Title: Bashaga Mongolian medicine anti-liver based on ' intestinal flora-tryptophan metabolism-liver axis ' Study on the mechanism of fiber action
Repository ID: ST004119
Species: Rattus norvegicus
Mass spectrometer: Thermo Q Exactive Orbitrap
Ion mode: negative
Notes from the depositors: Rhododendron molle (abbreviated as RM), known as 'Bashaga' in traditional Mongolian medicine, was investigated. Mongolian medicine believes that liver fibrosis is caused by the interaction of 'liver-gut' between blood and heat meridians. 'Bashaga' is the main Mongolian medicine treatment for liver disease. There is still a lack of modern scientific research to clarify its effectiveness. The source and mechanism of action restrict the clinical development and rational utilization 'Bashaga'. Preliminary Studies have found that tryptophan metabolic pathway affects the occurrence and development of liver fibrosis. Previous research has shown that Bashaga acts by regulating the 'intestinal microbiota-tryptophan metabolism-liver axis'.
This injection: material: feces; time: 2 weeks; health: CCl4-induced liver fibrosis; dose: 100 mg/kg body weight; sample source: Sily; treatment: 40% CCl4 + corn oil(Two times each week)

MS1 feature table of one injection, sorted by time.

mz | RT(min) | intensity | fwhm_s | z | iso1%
447.311 | 10.19 | 8.1e4 | 11 | - | -
485.294 | 10.19 | 6.1e4 | 28 | - | -
342.872 | 10.19 | 5.2e4 | 11 | - | -
564.437 | 10.19 | 4.7e4 | 9 | - | -
299.919 | 10.19 | 3.7e4 | 54 | - | -
211.914 | 10.19 | 3.4e4 | 26 | - | -
469.332 | 10.23 | 5.3e5 | 9 | 1 | 28
406.145 | 10.23 | 3.2e5 | 9 | - | -
462.120 | 10.23 | 2.3e5 | 6 | - | -
444.311 | 10.23 | 2.3e5 | 17 | - | -
607.458 | 10.23 | 1.4e5 | 56 | 1 | 64
532.327 | 10.23 | 1.2e5 | 6 | - | -
115.915 | 10.23 | 9.7e4 | 32 | - | -
586.504 | 10.23 | 8.5e4 | 22 | - | -
375.148 | 10.23 | 8.3e4 | 6 | - | -
639.483 | 10.23 | 5.0e4 | 9 | - | -
371.153 | 10.27 | 6.1e5 | 11 | - | -
113.925 | 10.27 | 4.2e5 | 11 | - | -
461.327 | 10.27 | 3.5e5 | 9 | 1 | 31
391.306 | 10.27 | 3.3e5 | 7 | - | -
545.392 | 10.27 | 2.6e5 | 9 | 1 | 39
354.150 | 10.27 | 2.4e5 | 13 | - | -
447.348 | 10.27 | 2.2e5 | 11 | - | -
407.202 | 10.27 | 1.6e5 | 11 | - | -
603.495 | 10.27 | 1.4e5 | 13 | 1 | 34
411.145 | 10.27 | 1.1e5 | 9 | - | -
382.296 | 10.27 | 9.0e4 | 9 | - | -
412.157 | 10.27 | 8.8e4 | 7 | - | -
225.222 | 10.27 | 7.9e4 | 13 | - | -
393.137 | 10.27 | 7.4e4 | 9 | - | -
146.922 | 10.27 | 5.8e4 | 9 | - | -
145.050 | 10.27 | 4.0e4 | 15 | - | -
802.559 | 10.27 | 3.8e4 | 24 | - | -
257.856 | 10.27 | 3.6e4 | 45 | - | -
174.001 | 10.27 | 3.6e4 | 24 | - | -
362.875 | 10.27 | 3.4e4 | 22 | - | -
340.285 | 10.30 | 5.4e5 | 11 | 1 | 22
385.169 | 10.30 | 4.8e5 | 9 | 1 | 25
106.040 | 10.30 | 1.9e5 | 9 | - | -
370.221 | 10.30 | 1.8e5 | 9 | - | -
459.348 | 10.30 | 1.3e5 | 13 | - | -
440.211 | 10.30 | 1.2e5 | 9 | - | -
411.348 | 10.30 | 1.1e5 | 28 | 1 | 37
421.218 | 10.30 | 9.7e4 | 9 | - | -
209.066 | 10.30 | 9.1e4 | 71 | - | -
384.161 | 10.30 | 7.5e4 | 13 | - | -
178.842 | 10.30 | 6.8e4 | 30 | - | -
609.472 | 10.30 | 6.4e4 | 11 | - | -
130.040 | 10.30 | 5.0e4 | 11 | - | -
316.778 | 10.30 | 4.0e4 | 19 | - | -
493.353 | 10.30 | 4.0e4 | 56 | - | -
443.316 | 10.30 | 3.9e4 | 11 | - | -
321.210 | 10.30 | 3.4e4 | 22 | - | -
473.327 | 10.34 | 6.0e5 | 11 | 1 | 27
353.231 | 10.34 | 5.5e5 | 11 | 1 | 14
623.415 | 10.34 | 3.6e5 | 6 | - | -
453.195 | 10.34 | 2.7e5 | 9 | - | -
457.332 | 10.34 | 2.2e5 | 11 | - | -
184.915 | 10.34 | 1.3e5 | 80 | - | -
340.171 | 10.34 | 1.2e5 | 6 | - | -
410.273 | 10.34 | 1.2e5 | 9 | - | -
368.166 | 10.34 | 9.2e4 | 11 | - | -
396.891 | 10.34 | 6.0e4 | 69 | - | -
573.288 | 10.34 | 4.7e4 | 26 | 1 | 32
491.319 | 10.34 | 3.3e4 | 19 | - | -
415.322 | 10.37 | 6.5e4 | 11 | - | -
515.246 | 10.37 | 5.0e4 | 13 | - | -
441.231 | 10.37 | 4.7e4 | 15 | - | -
218.852 | 10.37 | 4.6e4 | 30 | - | -
662.475 | 10.37 | 4.2e4 | 34 | - | -
601.279 | 10.37 | 3.5e4 | 11 | - | -
225.055 | 10.37 | 3.1e4 | 17 | - | -
132.922 | 10.41 | 5.4e5 | 34 | - | -
509.288 | 10.41 | 5.0e5 | 9 | 1 | 34
356.129 | 10.41 | 3.3e5 | 11 | 1 | 23
473.363 | 10.41 | 2.4e5 | 11 | 1 | 34
346.100 | 10.41 | 2.4e5 | 11 | - | -
463.284 | 10.41 | 2.1e5 | 9 | - | -
412.104 | 10.41 | 2.0e5 | 11 | - | -
461.364 | 10.41 | 1.6e5 | 15 | - | -
339.126 | 10.41 | 1.3e5 | 9 | - | -
540.218 | 10.41 | 1.2e5 | 11 | - | -
237.061 | 10.41 | 9.6e4 | 112 | - | -
160.934 | 10.41 | 8.0e4 | 19 | - | -
214.859 | 10.41 | 7.4e4 | 39 | - | -
539.337 | 10.41 | 6.5e4 | 17 | - | -
342.872 | 10.41 | 6.3e4 | 24 | - | -
191.107 | 10.41 | 5.5e4 | 24 | - | -
116.893 | 10.41 | 4.6e4 | 30 | - | -
356.047 | 10.41 | 4.3e4 | 26 | - | -
457.295 | 10.41 | 4.3e4 | 13 | - | -
513.323 | 10.41 | 3.4e4 | 19 | - | -
129.054 | 10.41 | 3.1e4 | 26 | - | -
325.132 | 10.45 | 1.3e5 | 6 | - | -
116.923 | 10.45 | 1.2e5 | 65 | - | -
193.086 | 10.45 | 1.1e5 | 71 | - | -
597.379 | 10.45 | 9.7e4 | 9 | - | -
359.863 | 10.45 | 6.0e4 | 39 | - | -
365.141 | 10.45 | 5.3e4 | 11 | - | -
352.905 | 10.45 | 4.4e4 | 39 | - | -
115.886 | 10.45 | 3.7e4 | 11 | - | -
467.284 | 10.45 | 3.6e4 | 22 | - | -
234.157 | 10.45 | 3.2e4 | 43 | - | -
216.853 | 10.48 | 6.5e5 | 54 | - | -
256.846 | 10.48 | 3.6e5 | 50 | - | -
338.270 | 10.48 | 2.7e5 | 15 | 1 | 22
526.386 | 10.48 | 2.5e5 | 6 | - | -
386.291 | 10.48 | 1.8e5 | 6 | - | -
431.316 | 10.48 | 1.3e5 | 17 | 1 | 37
543.376 | 10.48 | 1.2e5 | 6 | - | -
327.290 | 10.48 | 1.2e5 | 11 | - | -
199.850 | 10.48 | 1.1e5 | 125 | - | -
480.381 | 10.48 | 9.3e4 | 6 | - | -
673.540 | 10.48 | 6.5e4 | 15 | - | -
185.968 | 10.48 | 5.8e4 | 67 | - | -
157.970 | 10.48 | 5.6e4 | 26 | - | -
338.760 | 10.48 | 5.4e4 | 24 | - | -
565.228 | 10.48 | 4.1e4 | 22 | - | -
475.288 | 10.48 | 3.8e4 | 28 | - | -
142.040 | 10.48 | 3.4e4 | 19 | - | -
378.301 | 10.52 | 1.8e5 | 9 | - | -
284.841 | 10.52 | 1.6e5 | 37 | - | -
299.259 | 10.52 | 1.5e5 | 9 | - | -
475.342 | 10.52 | 8.1e4 | 13 | - | -
274.885 | 10.52 | 7.2e4 | 32 | - | -
401.925 | 10.52 | 7.0e4 | 62 | - | -
174.886 | 10.52 | 6.7e4 | 28 | - | -
259.950 | 10.52 | 5.8e4 | 11 | - | -
235.843 | 10.52 | 5.1e4 | 9 | - | -
413.881 | 10.52 | 5.0e4 | 56 | - | -
477.304 | 10.52 | 4.8e4 | 30 | - | -
306.823 | 10.52 | 4.6e4 | 32 | - | -
254.852 | 10.52 | 4.4e4 | 45 | - | -
539.304 | 10.52 | 4.0e4 | 32 | - | -
299.149 | 10.52 | 3.8e4 | 22 | - | -
178.839 | 10.52 | 3.7e4 | 9 | - | -
535.273 | 10.52 | 3.5e4 | 21 | - | -
327.233 | 10.55 | 1.8e5 | 6 | - | -
512.135 | 10.55 | 1.6e5 | 11 | - | -
217.853 | 10.55 | 1.5e5 | 45 | - | -
366.301 | 10.55 | 1.0e5 | 11 | - | -
966.575 | 10.55 | 1.0e5 | 24 | 1 | 77
535.309 | 10.55 | 9.0e4 | 24 | 1 | 55
255.921 | 10.55 | 4.7e4 | 6 | - | -
781.560 | 10.55 | 4.5e4 | 13 | - | -
376.853 | 10.55 | 4.0e4 | 28 | - | -
493.299 | 10.55 | 3.7e4 | 30 | - | -
297.922 | 10.55 | 3.2e4 | 43 | - | -
198.933 | 10.55 | 3.2e4 | 17 | - | -
417.301 | 10.59 | 6.0e5 | 9 | - | -
447.347 | 10.59 | 1.3e5 | 11 | - | -
419.317 | 10.59 | 1.0e5 | 11 | - | -
365.230 | 10.59 | 6.3e4 | 9 | - | -
425.163 | 10.59 | 6.0e4 | 17 | - | -
371.861 | 10.59 | 5.5e4 | 34 | - | -
323.259 | 10.59 | 4.0e4 | 15 | - | -
304.937 | 10.59 | 3.1e4 | 34 | - | -
433.332 | 10.62 | 3.6e5 | 9 | 1 | 28
279.009 | 10.62 | 1.2e5 | 73 | - | -
333.938 | 10.62 | 1.1e5 | 75 | - | -
197.962 | 10.62 | 1.1e5 | 64 | - | -
295.922 | 10.62 | 7.7e4 | 69 | - | -
487.273 | 10.62 | 6.5e4 | 17 | - | -
427.215 | 10.62 | 6.4e4 | 9 | - | -
102.955 | 10.62 | 4.5e4 | 15 | - | -
537.900 | 10.62 | 4.4e4 | 17 | - | -
506.919 | 10.62 | 4.1e4 | 19 | - | -
554.889 | 10.62 | 4.0e4 | 28 | - | -
378.753 | 10.62 | 3.6e4 | 28 | - | -
427.850 | 10.62 | 3.6e4 | 17 | - | -
427.179 | 10.62 | 3.4e4 | 13 | - | -
291.875 | 10.62 | 3.1e4 | 30 | - | -
427.298 | 10.66 | 5.0e5 | 9 | 1 | 25
388.285 | 10.66 | 2.6e5 | 9 | 1 | 32
454.317 | 10.66 | 2.1e5 | 6 | 1 | 36
267.928 | 10.66 | 1.9e5 | 69 | - | -
221.081 | 10.66 | 1.4e5 | 41 | - | -
497.294 | 10.66 | 1.2e5 | 24 | - | -
116.924 | 10.66 | 1.2e5 | 28 | - | -
589.447 | 10.66 | 1.1e5 | 58 | 1 | 40
187.941 | 10.66 | 1.1e5 | 106 | - | -
125.928 | 10.66 | 7.0e4 | 15 | - | -
321.043 | 10.66 | 5.8e4 | 37 | - | -
509.329 | 10.66 | 5.0e4 | 19 | - | -
486.903 | 10.66 | 4.4e4 | 19 | - | -
481.299 | 10.66 | 4.1e4 | 26 | - | -
142.995 | 10.66 | 4.0e4 | 19 | - | -
157.011 | 10.66 | 3.9e4 | 30 | - | -
117.931 | 10.66 | 3.8e4 | 69 | - | -
213.990 | 10.66 | 3.7e4 | 32 | - | -
360.915 | 10.66 | 3.5e4 | 19 | - | -
113.925 | 10.70 | 6.2e5 | 26 | - | -
115.915 | 10.70 | 1.1e5 | 22 | - | -
438.120 | 10.70 | 9.7e4 | 6 | - | -
257.846 | 10.70 | 8.1e4 | 41 | - | -
212.910 | 10.70 | 7.5e4 | 28 | - | -
527.304 | 10.70 | 6.1e4 | 15 | - | -
238.931 | 10.70 | 4.8e4 | 13 | - | -
163.111 | 10.73 | 5.6e5 | 6 | - | -
471.348 | 10.73 | 1.3e5 | 9 | - | -
